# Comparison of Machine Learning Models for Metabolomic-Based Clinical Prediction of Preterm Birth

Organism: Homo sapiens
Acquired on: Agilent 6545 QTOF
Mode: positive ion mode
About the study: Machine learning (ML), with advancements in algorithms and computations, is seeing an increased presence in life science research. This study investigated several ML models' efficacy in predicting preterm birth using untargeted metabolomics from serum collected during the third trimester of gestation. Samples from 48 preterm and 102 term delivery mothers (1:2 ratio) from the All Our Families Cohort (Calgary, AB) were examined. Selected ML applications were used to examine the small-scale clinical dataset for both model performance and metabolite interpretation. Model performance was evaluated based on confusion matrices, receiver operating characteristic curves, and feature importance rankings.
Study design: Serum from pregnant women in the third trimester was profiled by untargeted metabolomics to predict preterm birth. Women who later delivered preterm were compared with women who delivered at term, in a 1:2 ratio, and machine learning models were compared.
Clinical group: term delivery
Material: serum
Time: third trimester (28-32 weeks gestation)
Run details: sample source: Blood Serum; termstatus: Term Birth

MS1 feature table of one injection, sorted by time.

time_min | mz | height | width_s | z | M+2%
6.08 | 111.080 | 2.3e3 | 4 | - | -
6.08 | 368.208 | 1.8e3 | 7 | - | -
6.08 | 261.108 | 1.1e3 | 8 | - | -
6.08 | 458.331 | 8.5e2 | 9 | - | -
6.08 | 713.427 | 8.1e2 | 7 | - | -
6.08 | 327.141 | 1.7e3 | 4 | 1 | -
6.09 | 247.153 | 3.7e3 | 5 | 1 | -
6.09 | 163.567 | 3.6e3 | 5 | 2 | -
6.09 | 143.054 | 2.8e3 | 4 | - | -
6.09 | 223.093 | 2.4e3 | 4 | - | -
6.09 | 313.161 | 2.0e3 | 8 | 1 | -
6.10 | 291.117 | 4.4e3 | 4 | 1 | -
6.10 | 317.192 | 2.1e3 | 3 | - | -
6.11 | 257.135 | 9.9e2 | 9 | - | -
6.11 | 387.197 | 8.9e2 | 6 | - | -
6.11 | 215.059 | 7.9e2 | 4 | - | -
6.12 | 253.141 | 1.5e3 | 9 | - | -
6.12 | 239.088 | 3.9e3 | 4 | 1 | -
6.12 | 287.146 | 1.3e3 | 6 | - | -
6.12 | 172.133 | 1.2e3 | 4 | - | -
6.13 | 390.221 | 1.3e3 | 7 | - | -
6.13 | 231.060 | 9.2e2 | 4 | - | -
6.14 | 255.120 | 2.8e3 | 3 | - | -
6.14 | 192.099 | 1.3e3 | 3 | - | -
6.14 | 502.357 | 1.2e3 | 8 | - | -
6.14 | 433.239 | 1.1e3 | 10 | - | -
6.14 | 185.116 | 2.0e3 | 4 | - | -
6.14 | 295.114 | 1.9e3 | 7 | - | -
6.14 | 263.124 | 1.7e3 | 6 | 1 | -
6.15 | 164.107 | 1.1e3 | 4 | - | -
6.15 | 287.080 | 7.6e2 | 3 | - | -
6.16 | 287.182 | 2.2e3 | 7 | - | -
6.16 | 141.554 | 2.1e3 | 3 | - | -
6.16 | 339.176 | 1.2e3 | 6 | - | -
6.16 | 315.175 | 1.7e3 | 4 | - | -
6.17 | 293.135 | 2.8e3 | 4 | 1 | -
6.18 | 208.094 | 1.2e3 | 3 | - | -
6.18 | 171.102 | 1.0e3 | 5 | - | -
6.19 | 211.094 | 3.7e3 | 3 | 1 | -
6.19 | 227.059 | 9.9e2 | 4 | - | -
6.19 | 254.971 | 8.3e2 | 3 | - | -
6.20 | 233.076 | 2.0e3 | 4 | - | -
6.20 | 232.989 | 1.1e3 | 4 | - | -
6.20 | 412.234 | 9.9e2 | 7 | 2 | -
6.21 | 134.546 | 1.3e3 | 4 | - | -
6.21 | 147.080 | 1.0e3 | 5 | - | -
6.21 | 546.382 | 9.7e2 | 9 | - | -
6.21 | 318.130 | 1.1e3 | 3 | - | -
6.22 | 552.341 | 1.8e3 | 9 | - | -
6.22 | 312.178 | 8.0e2 | 5 | - | -
6.22 | 477.265 | 1.4e3 | 8 | - | -
6.23 | 265.140 | 2.0e3 | 13 | 1 | -
6.23 | 361.218 | 1.2e3 | 3 | - | -
6.24 | 241.141 | 1.0e3 | 6 | - | -
6.27 | 237.109 | 4.3e3 | 4 | 1 | -
6.27 | 305.134 | 1.1e3 | 8 | - | -
6.27 | 341.192 | 1.0e3 | 4 | - | -
6.27 | 521.291 | 1.4e3 | 10 | 1 | -
6.27 | 180.048 | 1.0e3 | 4 | - | -
6.28 | 231.098 | 7.8e2 | 11 | - | -
6.28 | 205.131 | 8.6e2 | 4 | - | -
6.29 | 144.138 | 3.5e3 | 4 | - | -
6.29 | 205.083 | 3.6e3 | 3 | 1 | -
6.29 | 233.114 | 1.9e3 | 16 | - | -
6.31 | 355.171 | 1.0e3 | 4 | - | -
6.31 | 639.391 | 5.3e3 | 8 | 1 | -
6.32 | 303.119 | 5.6e3 | 4 | - | -
6.32 | 267.119 | 2.4e3 | 4 | - | -
6.32 | 105.033 | 1.1e3 | 4 | - | -
6.32 | 241.104 | 1.0e3 | 5 | - | -
6.33 | 223.094 | 3.0e3 | 4 | 1 | -
6.33 | 242.175 | 2.0e3 | 3 | - | -
6.33 | 323.145 | 9.0e2 | 18 | - | -
6.33 | 227.126 | 7.7e2 | 14 | - | -
6.33 | 303.083 | 5.5e3 | 4 | 1 | -
6.33 | 239.125 | 1.5e3 | 5 | - | -
6.33 | 285.166 | 1.1e3 | 4 | - | -
6.33 | 302.031 | 9.1e2 | 3 | - | -
6.34 | 247.094 | 1.2e3 | 4 | - | -
6.34 | 155.106 | 9.3e2 | 4 | - | -
6.34 | 127.112 | 7.6e2 | 4 | - | -
6.34 | 261.109 | 4.1e3 | 4 | 1 | -
6.34 | 499.249 | 3.4e3 | 4 | 1 | -
6.34 | 565.317 | 1.3e3 | 9 | - | -
6.34 | 217.081 | 8.8e2 | 5 | - | -
6.35 | 253.104 | 8.1e2 | 7 | - | -
6.35 | 126.548 | 8.0e2 | 4 | - | -
6.35 | 363.215 | 2.8e3 | 3 | 1 | -
6.35 | 683.417 | 2.7e3 | 8 | 1 | -
6.37 | 353.203 | 2.5e3 | 8 | 2 | -
6.38 | 209.114 | 3.9e3 | 5 | 1 | -
6.38 | 299.145 | 1.6e3 | 4 | - | -
6.39 | 222.146 | 5.0e3 | 8 | - | -
6.39 | 252.156 | 3.5e3 | 3 | 1 | -
6.39 | 279.156 | 1.1e3 | 15 | - | -
6.39 | 212.164 | 8.9e2 | 3 | - | -
6.39 | 609.344 | 1.0e3 | 9 | 1 | -
6.40 | 235.093 | 1.6e3 | 4 | - | -
6.40 | 190.086 | 1.0e3 | 4 | - | -
6.40 | 130.064 | 8.1e2 | 3 | - | -
6.41 | 375.216 | 2.6e3 | 9 | 2 | -
6.41 | 727.443 | 1.2e3 | 7 | 1 | -
6.43 | 252.122 | 1.8e3 | 4 | - | -
6.44 | 342.106 | 1.3e3 | 4 | - | -
6.44 | 397.229 | 2.3e3 | 8 | 2 | -
6.44 | 134.096 | 2.1e3 | 4 | - | -
6.44 | 653.369 | 8.5e2 | 9 | 1 | -
6.44 | 105.033 | 7.9e2 | 4 | - | -
6.45 | 243.156 | 4.4e3 | 4 | 1 | -
6.45 | 329.156 | 1.1e3 | 7 | - | -
6.46 | 192.107 | 1.2e3 | 16 | - | -
6.46 | 495.218 | 7.5e2 | 4 | - | -
6.47 | 293.135 | 1.8e3 | 8 | 1 | -
6.47 | 251.124 | 1.5e3 | 9 | - | -
6.47 | 268.224 | 9.4e2 | 3 | - | -
6.47 | 195.099 | 1.1e3 | 5 | - | -
6.47 | 341.192 | 8.3e2 | 4 | - | -
6.48 | 433.275 | 3.3e3 | 8 | - | -
6.48 | 309.130 | 2.0e3 | 4 | - | -
6.49 | 419.242 | 2.2e3 | 8 | 2 | -
6.49 | 340.208 | 1.7e3 | 3 | - | -
6.49 | 241.104 | 1.1e3 | 4 | - | -
6.49 | 265.103 | 7.9e2 | 12 | - | -
6.50 | 244.262 | 7.6e2 | 3 | - | -
6.51 | 339.176 | 2.2e3 | 4 | 1 | -
6.51 | 314.231 | 8.6e2 | 5 | - | -
6.51 | 216.195 | 2.0e3 | 3 | 1 | -
6.52 | 214.143 | 2.0e3 | 4 | - | -
6.53 | 302.031 | 1.1e3 | 3 | - | -
6.53 | 441.757 | 7.7e2 | 7 | - | -
6.53 | 477.302 | 5.4e3 | 8 | 1 | -
6.53 | 219.174 | 1.7e3 | 4 | 1 | -
6.54 | 237.145 | 3.1e3 | 10 | - | -
6.54 | 441.255 | 1.5e3 | 8 | - | -
6.55 | 279.203 | 1.7e3 | 3 | - | -
6.55 | 157.122 | 1.1e3 | 4 | - | -
6.56 | 280.187 | 1.3e3 | 6 | - | -
6.56 | 219.097 | 1.3e3 | 4 | - | -
6.57 | 178.099 | 2.5e3 | 3 | 1 | -
6.57 | 235.093 | 1.7e3 | 4 | - | -
6.57 | 463.268 | 1.2e3 | 8 | 2 | -
6.58 | 205.122 | 3.1e3 | 3 | 1 | -
6.58 | 216.099 | 2.0e3 | 4 | 1 | -
6.59 | 121.089 | 2.5e3 | 4 | - | -
6.59 | 122.096 | 1.6e3 | 5 | - | -
6.60 | 263.124 | 1.8e3 | 8 | - | -
6.60 | 277.176 | 1.0e3 | 3 | - | -
6.60 | 485.281 | 8.9e2 | 7 | - | -
6.60 | 260.221 | 8.8e2 | 4 | - | -
6.60 | 149.115 | 7.7e2 | 4 | - | -
6.61 | 267.119 | 3.0e3 | 4 | - | -
6.61 | 273.168 | 8.3e2 | 4 | - | -
6.61 | 233.114 | 5.7e3 | 5 | 1 | -
6.62 | 243.159 | 3.8e3 | 3 | 1 | -
6.62 | 287.182 | 2.3e3 | 4 | - | -
6.62 | 150.062 | 1.3e3 | 3 | - | -
6.62 | 299.117 | 7.6e2 | 3 | - | -
6.63 | 261.169 | 3.6e3 | 4 | 1 | -
6.63 | 305.133 | 2.6e3 | 4 | 1 | -
6.63 | 170.575 | 1.9e3 | 4 | - | -
6.63 | 171.138 | 1.5e3 | 4 | - | -
6.63 | 331.208 | 4.9e3 | 6 | 1 | -
6.64 | 214.143 | 2.7e3 | 3 | 1 | -
6.65 | 352.172 | 3.4e3 | 3 | 1 | -
6.65 | 566.357 | 1.6e3 | 9 | - | -
6.66 | 269.114 | 1.8e3 | 4 | 1 | -
6.68 | 257.135 | 1.1e3 | 6 | - | -
6.68 | 311.145 | 9.0e2 | 12 | - | -
6.68 | 241.176 | 1.4e3 | 3 | - | -
6.68 | 247.130 | 1.1e3 | 13 | - | -
6.68 | 231.098 | 7.6e2 | 4 | - | -
6.69 | 183.101 | 1.0e3 | 14 | - | -
6.70 | 331.150 | 2.5e3 | 4 | 1 | -
6.70 | 313.161 | 3.0e3 | 5 | 1 | -
6.71 | 653.406 | 5.6e3 | 8 | 1 | 6
6.71 | 285.166 | 2.2e3 | 8 | - | -
6.72 | 375.234 | 3.3e3 | 7 | 1 | -
6.72 | 271.114 | 2.1e3 | 5 | - | -
6.73 | 360.210 | 3.1e3 | 9 | 2 | -
6.74 | 248.128 | 1.0e3 | 4 | - | -
6.74 | 238.142 | 1.0e3 | 3 | - | -
6.75 | 697.433 | 3.3e3 | 8 | 1 | -
6.75 | 207.098 | 2.1e3 | 5 | - | -
6.75 | 741.459 | 1.8e3 | 8 | - | -
6.75 | 301.161 | 1.4e3 | 7 | - | -
6.76 | 269.171 | 1.4e3 | 5 | - | -
6.76 | 382.725 | 1.2e3 | 11 | - | -
6.76 | 208.132 | 8.7e2 | 6 | - | -
6.77 | 406.218 | 2.2e3 | 9 | 1 | -
6.77 | 340.210 | 2.0e3 | 4 | 1 | -
6.77 | 237.145 | 3.2e3 | 5 | - | -
6.77 | 323.182 | 7.9e2 | 5 | - | -
6.78 | 382.223 | 3.9e3 | 9 | - | -
6.78 | 261.108 | 1.5e3 | 4 | - | -
6.79 | 237.109 | 1.7e3 | 9 | - | -
6.79 | 334.236 | 1.7e3 | 3 | 1 | -
6.79 | 227.125 | 1.0e3 | 4 | - | -
6.79 | 158.153 | 9.8e2 | 5 | - | -
6.79 | 401.759 | 8.6e2 | 9 | - | -
6.79 | 393.246 | 7.7e2 | 7 | - | -
